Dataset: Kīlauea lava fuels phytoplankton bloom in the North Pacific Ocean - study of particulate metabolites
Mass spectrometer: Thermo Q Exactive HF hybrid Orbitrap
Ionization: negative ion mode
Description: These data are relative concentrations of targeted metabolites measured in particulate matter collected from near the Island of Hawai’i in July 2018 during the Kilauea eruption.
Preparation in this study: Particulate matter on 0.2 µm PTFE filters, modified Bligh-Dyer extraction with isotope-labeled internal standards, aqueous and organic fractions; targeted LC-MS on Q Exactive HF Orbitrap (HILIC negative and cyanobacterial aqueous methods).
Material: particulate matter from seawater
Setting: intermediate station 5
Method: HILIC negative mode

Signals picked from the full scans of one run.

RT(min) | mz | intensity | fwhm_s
8.23 | 164.0347 | 1.1e5 | 34
8.23 | 242.8732 | 8.5e4 | 15
8.23 | 156.9433 | 8.1e4 | 29
8.23 | 428.8371 | 8.0e4 | 14
8.23 | 148.1125 | 5.3e4 | 5
8.24 | 236.8707 | 8.4e4 | 17
8.26 | 172.9763 | 8.0e4 | 6
8.27 | 338.9098 | 7.4e4 | 11
8.29 | 191.9753 | 1.0e5 | 26
8.29 | 140.0708 | 6.9e4 | 18
8.29 | 109.9409 | 4.7e4 | 7
8.30 | 129.0912 | 7.5e4 | 8
8.32 | 171.1384 | 8.8e4 | 37
8.32 | 107.9331 | 6.8e4 | 5
8.32 | 311.1696 | 6.7e4 | 13
8.32 | 224.0451 | 5.1e4 | 5
8.33 | 60.9735 | 1.3e5 | 57
8.33 | 239.8712 | 8.4e4 | 24
8.35 | 117.9277 | 3.0e5 | 18
8.35 | 60.8694 | 2.7e5 | 5
8.36 | 72.9919 | 1.1e5 | 18
8.36 | 138.0188 | 9.6e4 | 96
8.38 | 160.0972 | 2.2e5 | 16
8.38 | 190.0217 | 2.0e5 | 10
8.38 | 61.0271 | 1.8e5 | 13
8.38 | 190.9745 | 1.6e5 | 54
8.38 | 61.0085 | 1.2e5 | 14
8.38 | 184.0070 | 5.4e4 | 10
8.39 | 215.1287 | 1.7e5 | 7
8.39 | 101.0233 | 1.4e5 | 16
8.41 | 60.9568 | 1.8e5 | 34
8.41 | 265.1484 | 6.8e4 | 5
8.41 | 338.9100 | 5.2e4 | 9
8.42 | 133.0147 | 3.0e5 | 10
8.42 | 191.9755 | 9.1e4 | 10
8.44 | 214.0807 | 3.0e5 | 41
8.44 | 133.9842 | 1.5e5 | 36
8.44 | 61.0096 | 1.2e5 | 30
8.44 | 79.9562 | 7.5e4 | 8
8.44 | 228.0702 | 6.5e4 | 11
